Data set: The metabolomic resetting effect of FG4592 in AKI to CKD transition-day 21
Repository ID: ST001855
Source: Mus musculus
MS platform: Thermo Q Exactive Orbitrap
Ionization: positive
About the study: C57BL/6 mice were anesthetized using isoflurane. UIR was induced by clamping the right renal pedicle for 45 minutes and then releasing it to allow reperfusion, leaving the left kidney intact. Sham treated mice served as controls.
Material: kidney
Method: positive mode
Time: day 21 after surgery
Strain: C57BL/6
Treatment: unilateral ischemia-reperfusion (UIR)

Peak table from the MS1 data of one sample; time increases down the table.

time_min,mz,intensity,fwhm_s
6.35,232.2,1.3e6,5
6.35,301.1,1.2e6,94
6.35,114.1,4.7e5,47
6.35,182.1,3.7e5,6
6.35,171.1,2.7e5,41
6.35,125.1,2.3e5,25
6.35,110.5,2.3e5,8
6.35,182.1,1.9e5,35
6.38,486.4,1.8e6,5
6.38,523.3,1.5e6,5
6.38,123.1,1.4e6,11
6.38,244.2,1.4e6,5
6.38,130.1,5.0e5,6
6.38,158.0,4.8e5,306
6.38,237.2,3.3e5,11
6.40,205.1,2.1e6,8
6.40,200.0,1.5e6,100
6.40,102.1,9.9e5,8
6.40,144.1,8.9e5,28
6.40,166.1,8.1e5,5
6.40,121.0,6.2e5,53
6.40,158.1,4.3e5,23
6.43,264.2,1.3e6,9
6.43,204.1,7.0e5,8
6.43,151.1,5.4e5,12
6.43,168.1,2.0e5,19
6.45,734.3,1.5e6,5
6.45,123.1,1.3e6,6
6.45,222.1,2.8e5,23
6.45,180.1,2.1e5,46
6.48,127.0,1.5e6,25
6.48,172.0,9.8e5,269
6.48,166.1,8.4e5,33
6.48,260.1,7.6e5,6
6.48,130.1,6.8e5,41
6.48,133.1,2.3e5,17
6.48,506.1,2.0e5,6
6.50,136.1,1.5e6,6
6.50,284.2,1.3e6,5
6.50,239.1,1.3e6,6
6.50,299.1,1.2e6,6
6.50,144.1,6.8e5,20
6.50,114.1,6.2e5,23
6.50,112.0,2.7e5,64
6.50,152.1,2.5e5,38
6.50,367.1,2.4e5,6
6.53,221.2,1.6e6,6
6.53,104.1,1.2e6,61
6.53,167.0,5.5e5,39
6.53,90.5,5.2e5,59
6.53,142.1,4.5e5,15
6.53,141.1,2.1e5,23
6.56,256.8,2.2e6,6
6.56,171.1,2.2e6,20
6.56,384.8,1.6e6,6
6.56,190.0,1.5e6,11
6.56,257.2,1.1e6,6
6.56,229.2,1.1e6,11
6.56,325.2,6.0e5,12
6.56,314.2,4.5e5,6
6.56,138.1,4.3e5,24
6.56,187.1,3.3e5,22
6.56,99.0,2.7e5,55
6.56,169.1,2.4e5,18
6.56,100.1,1.9e5,12
6.58,102.1,1.8e6,6
6.58,170.0,1.3e6,299
6.58,446.2,4.9e5,5
6.58,304.2,4.8e5,14
6.58,129.1,3.5e5,14
6.58,131.1,2.8e5,11
6.58,171.1,2.7e5,32
6.58,157.0,2.7e5,59
6.58,179.1,2.2e5,17
6.58,436.3,1.9e5,23
6.61,132.1,3.3e6,29
6.61,83.1,2.9e6,18
6.61,128.1,1.1e6,8
6.61,86.1,6.3e5,61
6.63,261.1,2.0e6,6
6.63,144.1,9.3e5,15
6.63,318.2,5.9e5,5
6.63,355.0,2.3e5,6
6.63,115.1,2.1e5,9
6.66,129.1,3.3e5,5
6.66,227.2,3.0e5,9
6.66,585.4,2.3e5,6
6.66,293.2,1.8e5,9
6.68,206.0,1.4e6,6
6.68,113.0,1.2e6,6
6.68,183.0,8.5e5,9
6.68,374.0,4.7e5,6
6.68,140.1,2.9e5,18
6.68,152.1,2.5e5,5
6.68,265.2,2.2e5,6
6.68,172.2,2.2e5,18
6.71,144.1,2.9e6,7
6.71,132.1,2.2e6,6
6.71,209.1,1.9e6,6
6.71,154.0,1.4e6,6
6.71,160.1,1.2e6,7
6.71,102.0,1.1e6,12
6.71,126.1,7.2e5,41
6.71,199.2,6.2e5,76
6.71,217.1,4.4e5,9
6.71,110.5,3.3e5,9
6.71,178.1,2.5e5,9
6.71,141.1,1.8e5,9
6.73,146.1,3.6e6,6
6.73,118.1,3.2e6,4
6.73,137.0,2.8e6,7
6.73,385.3,2.5e6,4
6.73,144.1,1.8e6,6
6.73,157.0,1.7e6,6
6.73,231.1,1.6e6,6
6.73,119.1,1.4e6,6
6.73,224.1,1.1e6,67
6.73,257.5,9.8e5,6
6.73,160.1,9.4e5,6
6.73,227.1,6.3e5,9
6.73,117.1,5.7e5,6
6.73,111.1,5.6e5,12
6.73,153.0,4.5e5,7
6.73,187.1,4.1e5,10
6.73,174.1,2.8e5,39
6.73,221.2,2.8e5,7
6.73,99.1,2.8e5,7
6.73,217.2,2.7e5,10
6.73,237.2,2.6e5,18
6.73,125.1,2.4e5,18
6.73,231.1,2.2e5,13
6.73,243.1,1.9e5,7
6.76,241.1,2.8e6,4
6.76,141.0,2.4e6,7
6.76,127.0,1.4e6,32
6.76,137.0,1.4e6,6
6.76,768.5,1.2e6,4
6.76,114.1,1.1e6,15
6.76,391.3,8.2e5,282
6.76,221.1,7.1e5,9
6.76,114.1,4.7e5,39
6.76,196.1,4.2e5,7
6.76,182.0,3.9e5,7
6.76,178.0,3.6e5,6
6.76,222.1,3.5e5,59
6.76,195.1,2.0e5,9
6.76,165.0,2.0e5,9
6.78,113.0,1.4e6,73
6.78,102.1,8.2e5,7
6.78,119.1,5.6e5,7
6.78,114.1,4.5e5,24
6.78,117.1,4.3e5,6
6.78,129.1,4.1e5,21
6.78,177.0,2.4e5,7
6.78,348.1,2.1e5,12
6.78,168.1,2.1e5,15
6.78,143.1,2.1e5,18
6.80,155.0,1.5e6,7
6.80,205.1,1.2e6,10
6.80,145.0,1.0e6,331
6.80,128.1,8.0e5,6
6.80,120.1,4.8e5,26
6.80,169.1,2.3e5,15
6.80,193.1,2.1e5,16
6.83,242.2,6.0e5,6
6.83,146.1,4.0e5,39
6.85,171.1,2.2e6,6
6.85,167.0,5.3e5,11
6.85,138.1,4.4e5,65
6.85,250.2,4.0e5,5
6.85,139.0,3.9e5,14
6.85,211.1,2.0e5,11
6.88,293.2,2.6e6,6
6.88,102.1,1.7e6,6
6.88,585.4,1.5e6,6
6.88,128.1,8.7e5,9
6.88,293.7,8.1e5,6
6.88,281.2,3.7e5,12
6.88,828.3,3.5e5,16
6.88,828.1,3.2e5,16
6.88,197.1,3.1e5,8
6.88,187.1,2.9e5,12
6.88,621.3,2.6e5,11
6.88,133.1,2.1e5,6
6.91,171.1,1.8e6,8
6.91,264.2,1.3e6,6
6.91,709.9,7.2e5,17
6.91,175.1,6.8e5,6
6.91,710.1,6.4e5,20
6.91,709.8,5.3e5,14
6.91,236.2,5.0e5,6
6.91,527.4,4.8e5,5
6.91,710.2,3.9e5,15
6.91,129.1,3.9e5,8
6.91,264.7,3.8e5,8
6.91,151.1,3.8e5,6
6.91,621.3,3.5e5,15
6.91,305.1,3.3e5,6
6.91,828.6,2.9e5,19
6.91,110.5,2.2e5,8
6.93,316.2,3.7e6,5
6.93,155.0,2.3e6,6
6.93,456.8,1.4e6,5
6.93,574.5,1.3e6,8
6.93,574.7,1.1e6,8
6.93,574.3,1.1e6,8
6.93,456.6,1.1e6,5
6.93,574.9,7.1e5,5
6.93,503.1,4.6e5,8
6.93,502.7,4.2e5,6
6.93,503.3,3.1e5,6
6.93,99.1,2.7e5,81
6.93,717.9,2.3e5,6
6.93,137.1,2.3e5,14
6.93,709.7,2.2e5,23
6.96,102.1,1.7e6,6
6.96,199.2,6.4e5,59
6.96,107.1,5.2e5,26
6.96,621.6,2.8e5,16
6.96,679.1,2.0e5,17
6.96,628.5,1.9e5,5
6.96,191.0,1.8e5,16
6.96,133.1,1.8e5,12
6.98,137.0,2.8e6,18
6.98,158.1,2.1e6,8
6.98,127.0,1.3e6,35
6.98,128.1,9.9e5,6
6.98,621.5,3.0e5,14
6.98,828.4,2.7e5,14
6.98,710.4,2.6e5,22
6.98,827.9,2.6e5,12
6.98,526.4,2.3e5,11
7.01,158.1,2.2e6,5
7.01,171.1,2.1e6,8
7.01,123.1,1.3e6,8
7.01,111.1,5.8e5,23
7.01,244.2,5.5e5,11
7.01,164.1,4.2e5,6
7.01,171.1,3.6e5,28
7.01,237.2,3.0e5,15
7.01,154.0,2.7e5,28
7.01,110.5,2.0e5,8
7.01,141.1,1.8e5,9
7.04,132.1,3.3e6,9
7.04,102.1,1.9e6,12
7.04,263.7,1.1e6,8
7.04,290.2,1.1e6,6
7.04,263.9,8.3e5,8
7.04,86.1,6.1e5,348
7.04,290.5,5.2e5,6
7.04,526.4,5.0e5,6
7.04,434.8,4.2e5,6
7.04,526.9,4.0e5,8
7.04,351.2,3.9e5,11
7.04,223.1,3.7e5,11
7.04,351.6,2.7e5,9
7.04,125.1,2.5e5,25
7.04,152.1,2.0e5,9
7.04,168.1,2.0e5,23
7.06,191.1,2.4e5,31
7.06,84.1,2.2e5,28
7.06,155.1,2.0e5,32
7.09,144.1,1.0e6,20
7.09,114.1,5.1e5,23
7.09,223.1,4.6e5,30
7.09,206.1,3.0e5,11
7.09,187.1,2.9e5,17
7.11,114.1,3.7e6,6
7.11,166.1,8.3e5,41
7.11,144.1,6.4e5,20
7.11,270.9,4.2e5,8
7.11,222.1,3.8e5,12
7.11,99.5,3.8e5,60
7.11,155.2,3.7e5,11
7.11,279.1,3.5e5,6
7.11,140.1,2.9e5,140
7.11,115.1,2.7e5,8
7.11,133.1,2.2e5,15
7.14,457.1,6.4e5,9
7.14,298.2,4.4e5,6
7.14,253.2,3.6e5,6
7.14,138.1,3.5e5,9
7.14,200.2,3.2e5,6
7.14,169.1,2.4e5,11
7.14,110.5,2.3e5,6
7.14,137.1,2.2e5,8
7.14,227.2,2.1e5,9
7.16,295.1,2.6e6,6
7.16,180.1,8.0e5,6
7.16,183.0,7.3e5,9
7.16,224.1,7.1e5,6
7.16,294.1,5.4e5,11
7.16,129.1,3.6e5,9
7.16,222.1,2.0e5,20
7.19,120.1,5.2e5,18
7.19,206.1,2.7e5,14
7.19,141.1,2.3e5,17
7.21,132.1,3.2e6,11
7.21,155.0,2.5e6,8
7.21,160.1,1.4e6,6
7.21,194.1,9.2e5,22
7.21,136.1,8.5e5,64
7.21,254.1,7.7e5,6
7.21,151.1,4.8e5,19
7.21,156.0,4.5e5,9
7.21,538.5,4.4e5,6
7.21,125.1,2.3e5,14
7.21,208.1,2.2e5,8
7.21,168.1,1.9e5,8
7.24,171.1,1.9e6,8
7.24,113.0,1.1e6,6
7.24,224.1,8.2e5,40
7.24,275.1,7.6e5,6
7.24,158.1,5.3e5,66
7.24,112.0,2.8e5,132
7.24,110.5,2.0e5,6
7.27,102.1,1.8e6,11
7.27,123.1,1.3e6,6
7.27,128.1,8.2e5,6
7.27,140.1,6.0e5,6
7.27,171.1,3.0e5,6
7.29,155.0,2.5e6,6
7.29,300.2,1.8e6,5
7.29,599.4,1.4e6,6
7.29,88.1,2.7e5,14
7.32,246.2,1.9e6,5
7.32,128.1,1.1e6,33
7.32,102.1,1.0e6,14
7.32,126.1,5.8e5,9
7.32,107.1,5.1e5,20
7.32,146.1,4.2e5,26
7.32,152.1,2.4e5,20
7.32,169.1,2.3e5,11
7.32,288.7,2.3e5,11
7.32,112.1,2.0e5,41
7.34,137.0,2.8e6,185
7.34,320.7,1.9e6,5
7.34,117.1,1.3e6,8
7.34,222.1,1.2e6,6
7.34,301.1,1.2e6,78
7.34,202.2,8.9e5,5
7.34,321.2,7.9e5,5
7.34,143.0,7.5e5,220
7.34,153.0,6.2e5,6
7.34,90.5,4.4e5,12
7.34,174.1,4.0e5,6
7.34,129.1,3.7e5,17
7.34,228.0,2.4e5,383
7.34,174.1,2.3e5,20
7.34,211.1,1.9e5,11
7.37,102.1,1.8e6,6
7.37,114.1,1.2e6,17
7.37,294.9,9.5e5,6
7.37,234.1,5.5e5,6
7.37,268.2,4.9e5,9
7.37,237.2,3.4e5,14
7.37,131.1,2.1e5,14
7.37,360.2,1.9e5,8
7.39,102.0,1.2e6,9
7.39,223.1,4.5e5,20
7.39,139.0,3.9e5,4
7.39,172.1,2.2e5,55
7.39,172.2,2.0e5,11
7.42,155.1,2.0e5,29
7.42,168.1,1.9e5,15
7.42,100.1,1.9e5,26
7.42,211.1,1.9e5,8
7.44,246.2,1.7e6,6
7.44,223.2,1.1e6,9
7.44,268.2,9.9e5,5
7.44,245.1,9.3e5,8
7.44,144.1,8.9e5,17
7.44,194.1,8.8e5,12
7.44,120.1,4.1e5,15
7.44,217.1,3.1e5,6
7.47,132.1,3.2e6,11
7.47,144.1,1.2e6,8
7.47,102.1,1.0e6,6
7.47,139.0,4.4e5,8
7.47,138.1,3.9e5,6
7.47,119.1,3.1e5,27
7.47,190.9,2.9e5,6
7.47,84.1,2.8e5,34
7.47,206.1,2.7e5,23
7.47,211.1,2.0e5,15
7.49,171.1,2.0e6,15
7.49,102.1,1.7e6,9
7.49,145.9,1.5e6,5
7.49,147.9,1.4e6,5
7.49,104.1,8.4e5,46
7.49,151.1,4.6e5,6
7.49,172.1,2.4e5,23
7.49,125.1,2.2e5,24
7.52,300.7,2.9e6,6
7.52,635.4,7.4e5,6
7.52,107.1,4.8e5,8
7.52,90.5,4.0e5,11
7.52,129.1,3.0e5,6
7.54,294.9,3.5e6,6
7.54,599.4,3.3e6,6
